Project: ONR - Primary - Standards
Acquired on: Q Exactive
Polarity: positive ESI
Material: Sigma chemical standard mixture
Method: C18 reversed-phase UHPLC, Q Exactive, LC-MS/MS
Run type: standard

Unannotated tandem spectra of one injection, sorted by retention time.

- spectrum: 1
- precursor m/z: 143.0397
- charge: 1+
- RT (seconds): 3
M/Z          I
60.9869      26
78.9973      68
84.9599      439
97.0077      233
102.0131     89
102.9704     75
120.0237     1000
120.9812     26
121.0272     22
143.0398     22

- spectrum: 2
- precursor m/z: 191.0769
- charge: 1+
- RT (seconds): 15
M/Z          I
62.9821      32
149.9407     11
173.0300     161
174.0329     6
191.0770     1000

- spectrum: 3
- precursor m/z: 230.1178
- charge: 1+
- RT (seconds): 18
M/Z          I
50.8953      21
56.9653      25
84.9600      238
121.9966     28
171.0806     68
200.1072     123
203.0710     68
206.9646     39
221.0812     48
226.0165     26
230.1180     1000

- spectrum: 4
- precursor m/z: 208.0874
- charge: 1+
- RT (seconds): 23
M/Z          I
78.0888      33
83.0317      33
84.9599      1000
102.9703     79
125.9864     173
143.9969     232
149.0599     173
174.9848     93
177.0455     56
184.9693     270
208.0876     240

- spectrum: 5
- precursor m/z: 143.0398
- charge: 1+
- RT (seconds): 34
M/Z          I
60.9869      22
78.9973      65
84.9599      353
97.0078      231
102.0132     87
102.9704     62
120.0238     1000

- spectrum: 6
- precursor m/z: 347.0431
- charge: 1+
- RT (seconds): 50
M/Z          I
90.9476      80
94.0518      47
118.9083     59
172.9899     216
190.9998     217
207.8280     61
217.9867     74
218.9957     814
235.9965     67
237.0051     251
285.0427     60
329.0318     1000
330.0331     72

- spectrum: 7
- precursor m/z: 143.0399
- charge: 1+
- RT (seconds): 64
M/Z          I
60.9870      27
78.9974      59
84.9600      437
97.0078      249
102.0133     77
102.9705     65
120.0238     1000
120.9812     21

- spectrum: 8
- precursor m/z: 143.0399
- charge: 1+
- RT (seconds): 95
M/Z          I
60.9869      37
78.9973      68
84.9600      418
97.0078      225
102.0132     86
102.9706     60
120.0238     1000
120.9810     20

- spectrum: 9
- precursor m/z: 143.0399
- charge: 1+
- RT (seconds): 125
M/Z          I
60.9582      24
60.9870      24
78.9973      64
84.9599      249
97.0078      233
102.0131     79
102.9703     53
120.0238     1000
143.0403     22

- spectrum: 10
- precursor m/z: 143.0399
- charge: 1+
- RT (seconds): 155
M/Z          I
60.9582      31
60.9870      28
78.9973      65
79.0182      28
84.9599      173
97.0078      240
102.0131     82
102.9705     24
120.0238     1000

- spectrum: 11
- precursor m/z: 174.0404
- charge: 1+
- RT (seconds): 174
M/Z          I
92.9001      59
99.0029      59
113.9636     74
122.0193     320
130.9663     64
132.0809     110
148.9778     58
149.9403     72
150.0147     494
150.9730     100
151.0245     108
151.9373     84
168.9842     192
169.0350     1000

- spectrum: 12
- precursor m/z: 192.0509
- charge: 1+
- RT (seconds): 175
M/Z          I
149.0454     22
150.0448     70
151.0242     247
151.0419     79
152.0239     33
153.0210     32
167.0558     61
168.0559     238
169.0348     1000
169.0521     247
170.0348     142
171.0308     97

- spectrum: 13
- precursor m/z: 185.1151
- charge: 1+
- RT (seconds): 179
M/Z          I
60.9582      83
84.9599      1000
97.9910      22
102.9702     191
120.9647     23
120.9808     29
125.9860     98
143.9970     157
162.0075     80
162.8535     21
164.9070     20
185.1150     645

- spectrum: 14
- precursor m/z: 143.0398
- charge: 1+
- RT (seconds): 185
M/Z          I
60.9582      52
60.9869      26
78.9972      61
79.0181      68
84.9599      125
88.0234      32
97.0077      253
102.0132     66
102.9705     21
120.0237     1000
143.0399     25

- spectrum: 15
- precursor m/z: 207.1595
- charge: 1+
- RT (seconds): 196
M/Z          I
84.9599      1000
102.9703     159
120.9809     41
125.9864     174
143.9969     263
162.0076     29
184.9694     27

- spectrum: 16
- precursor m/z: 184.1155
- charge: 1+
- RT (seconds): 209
M/Z          I
60.9582      456
61.0111      158
77.0058      105
79.0215      176
81.0701      318
84.9599      1000
93.0370      182
95.0159      352
101.9844     203
102.9708     69
118.9678     133
119.9949     55
143.9974     127
161.0996     333

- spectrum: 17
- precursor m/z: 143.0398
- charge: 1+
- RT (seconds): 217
M/Z          I
60.9582      61
60.9869      26
70.0130      23
78.9973      57
79.0181      91
84.9599      120
88.0232      45
97.0078      234
102.0131     77
120.0237     1000

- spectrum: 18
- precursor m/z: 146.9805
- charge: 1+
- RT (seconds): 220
M/Z          I
64.9277      217
64.9553      59
72.0810      102
97.0080      155
105.9542     38
119.0859     31
122.0190     259
123.0232     127
123.9646     1000
124.0150     686
128.9510     41
130.0293     120
142.0265     37

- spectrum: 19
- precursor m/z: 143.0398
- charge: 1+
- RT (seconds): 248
M/Z          I
56.9653      29
60.9582      99
60.9869      25
70.0130      63
78.9973      68
79.0181      294
84.9599      99
88.0233      112
97.0078      244
102.0132     80
120.0237     1000
143.0397     22

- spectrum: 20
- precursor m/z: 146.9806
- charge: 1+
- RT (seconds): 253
M/Z          I
64.9276      201
64.9552      43
72.0811      96
97.0079      88
104.9078     48
105.9538     134
122.0193     178
123.0230     88
123.9645     1000
124.0149     713
131.1337     22
142.0251     37
146.9803     34

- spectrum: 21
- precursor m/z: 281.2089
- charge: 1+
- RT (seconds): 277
M/Z          I
55.0278      73
77.0533      64
216.9508     168
234.9611     146
281.2089     1000

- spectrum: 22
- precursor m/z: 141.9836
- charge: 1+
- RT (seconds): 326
M/Z          I
56.9654      72
59.9307      83
60.9582      118
70.0130      211
72.9374      46
75.1002      29
79.0182      1000
88.0234      388
90.9478      30
97.0078      100
102.0132     48
113.9639     47
118.9676     336
120.0238     505

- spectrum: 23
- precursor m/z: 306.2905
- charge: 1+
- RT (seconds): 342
M/Z          I
53.6623      31
54.2711      28
91.6371      31
125.1075     44
292.6878     39
306.2905     1000

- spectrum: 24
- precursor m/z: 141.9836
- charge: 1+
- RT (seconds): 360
M/Z          I
56.9653      83
58.9612      60
59.9307      76
60.9582      159
70.0130      188
72.9375      61
75.1000      57
79.0182      1000
88.0232      428
97.0077      119
102.0133     30
113.9637     65
118.9675     530
120.0237     632

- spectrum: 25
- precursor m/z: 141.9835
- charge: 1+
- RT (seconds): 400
M/Z          I
56.9653      108
58.9613      38
59.9307      76
60.0451      40
60.9581      97
70.0130      238
72.9376      36
75.1002      21
79.0181      1000
88.0233      412
97.0078      33
97.0287      36
118.9675     330
120.0237     172

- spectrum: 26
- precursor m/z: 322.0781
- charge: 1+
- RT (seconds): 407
M/Z          I
139.1270     21
167.0494     23
266.9998     42
281.0503     118
283.0308     177
299.0616     1000
300.0623     118

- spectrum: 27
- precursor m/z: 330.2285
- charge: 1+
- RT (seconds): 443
M/Z          I
57.0770      35
153.0036     273
155.0193     148
171.0142     1000
171.9290     34
221.1032     39
223.1174     70
239.1131     387
289.2004     52
307.2138     71

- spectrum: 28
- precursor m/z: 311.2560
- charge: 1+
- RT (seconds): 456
M/Z          I
69.0702      122
95.0856      153
96.1338      60
97.1010      63
109.1016     120
311.2566     1000

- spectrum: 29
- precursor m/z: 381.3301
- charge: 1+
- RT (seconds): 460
M/Z          I
129.0478     134
145.0431     240
152.0764     75
327.9076     68
328.1159     73
381.3303     1000

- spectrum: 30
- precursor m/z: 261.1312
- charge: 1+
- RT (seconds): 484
M/Z          I
55.8074      54
57.7006      61
59.4055      61
86.2327      85
99.6857      82
141.0947     89
156.6327     84
261.1318     1000
